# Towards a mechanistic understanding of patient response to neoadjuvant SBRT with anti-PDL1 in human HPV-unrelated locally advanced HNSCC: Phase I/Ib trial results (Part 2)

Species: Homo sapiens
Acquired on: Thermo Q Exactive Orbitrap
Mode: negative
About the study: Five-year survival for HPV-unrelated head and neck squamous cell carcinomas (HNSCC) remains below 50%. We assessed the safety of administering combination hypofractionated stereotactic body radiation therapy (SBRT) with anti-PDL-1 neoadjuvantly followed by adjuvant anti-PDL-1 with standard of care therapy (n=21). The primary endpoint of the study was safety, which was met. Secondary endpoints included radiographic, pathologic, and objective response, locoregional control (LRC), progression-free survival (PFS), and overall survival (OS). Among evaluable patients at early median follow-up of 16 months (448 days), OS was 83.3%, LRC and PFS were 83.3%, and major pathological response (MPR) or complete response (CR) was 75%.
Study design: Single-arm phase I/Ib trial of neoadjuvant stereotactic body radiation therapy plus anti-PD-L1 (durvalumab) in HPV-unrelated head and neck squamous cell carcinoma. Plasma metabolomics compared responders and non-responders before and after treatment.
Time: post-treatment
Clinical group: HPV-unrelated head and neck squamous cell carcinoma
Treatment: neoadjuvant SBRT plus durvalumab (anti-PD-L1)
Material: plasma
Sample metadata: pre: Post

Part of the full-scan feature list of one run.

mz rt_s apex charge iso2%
153.055 17 4.2e3 - -
304.914 17 4.2e3 - -
96.976 17 4.2e3 - -
142.061 17 4.1e3 - -
183.897 17 4.1e3 - -
238.912 17 3.7e3 - -
118.925 18 2.5e4 - -
144.998 18 2.1e4 - -
148.949 18 1.0e4 - -
131.045 18 8.2e3 - -
129.018 18 5.7e3 - -
240.981 18 4.4e3 - -
139.907 18 5.0e3 - -
377.005 18 4.3e3 - -
155.035 18 3.2e3 - -
143.035 19 5.2e3 - -
125.059 19 7.3e3 - -
318.929 19 4.9e3 - -
167.056 19 4.4e3 - -
152.034 19 4.4e3 - -
118.028 19 3.7e3 - -
169.122 19 3.2e3 - -
91.029 20 1.8e5 - -
102.987 20 8.4e3 - -
115.002 20 6.3e3 - -
165.931 20 5.9e3 - -
151.025 20 5.2e3 - -
177.041 20 4.8e3 - -
112.026 20 4.3e3 - -
131.000 20 4.1e3 - -
203.022 20 6.5e3 - -
261.914 20 4.8e3 - -
193.951 20 4.1e3 - -
276.919 20 4.1e3 - -
130.094 20 4.0e3 - -
159.014 21 8.7e3 - -
96.031 21 5.1e3 - -
120.953 21 4.5e3 - -
221.946 21 3.9e3 - -
151.014 21 5.0e3 - -
142.019 22 4.3e3 - -
145.999 22 3.9e3 - -
188.009 23 6.7e3 - -
222.976 23 6.2e3 - -
226.965 23 5.9e3 - -
204.966 23 5.9e3 - -
183.897 23 4.9e3 - -
129.018 23 4.8e3 - -
106.003 23 5.5e3 - -
109.998 24 5.4e3 - -
121.014 24 5.3e3 - -
118.926 25 2.2e4 - -
131.035 25 1.1e4 - -
197.903 25 7.2e3 - -
213.149 25 4.9e3 - -
153.923 25 4.8e3 - -
325.818 25 4.7e3 - -
100.014 25 4.5e3 - -
177.077 25 4.4e3 - -
68.994 25 4.0e3 - -
106.016 25 5.2e3 - -
93.019 25 4.2e3 - -
96.031 25 4.2e3 - -
151.014 25 3.9e3 - -
79.016 26 6.1e3 - -
144.040 26 5.8e3 - -
154.050 26 4.7e3 - -
135.038 26 4.2e3 - -
146.922 27 3.7e4 - -
242.943 27 1.8e4 - -
162.967 27 1.7e4 - -
243.909 27 1.5e4 - -
166.923 27 1.3e4 - -
208.939 27 1.2e4 - -
131.035 27 1.2e4 - -
222.955 27 1.1e4 - -
147.920 27 1.0e4 - -
83.995 27 5.5e3 - -
191.946 27 5.2e3 - -
190.975 27 5.0e3 - -
130.013 27 5.0e3 - -
207.967 27 5.0e3 - -
86.006 27 4.4e3 - -
108.027 27 4.2e3 - -
91.920 27 3.8e3 - -
234.975 28 5.5e4 - -
149.936 28 5.1e4 - -
177.967 28 4.9e4 - -
235.973 28 4.5e4 - -
193.926 28 3.7e4 - -
207.941 28 3.0e4 - -
236.971 28 2.0e4 - -
190.928 28 1.9e4 - -
148.918 28 1.7e4 - -
176.949 28 1.2e4 - -
194.923 28 1.0e4 - -
90.922 28 8.0e3 - -
167.833 28 7.7e3 - -
151.951 28 6.7e3 - -
257.925 28 6.6e3 - -
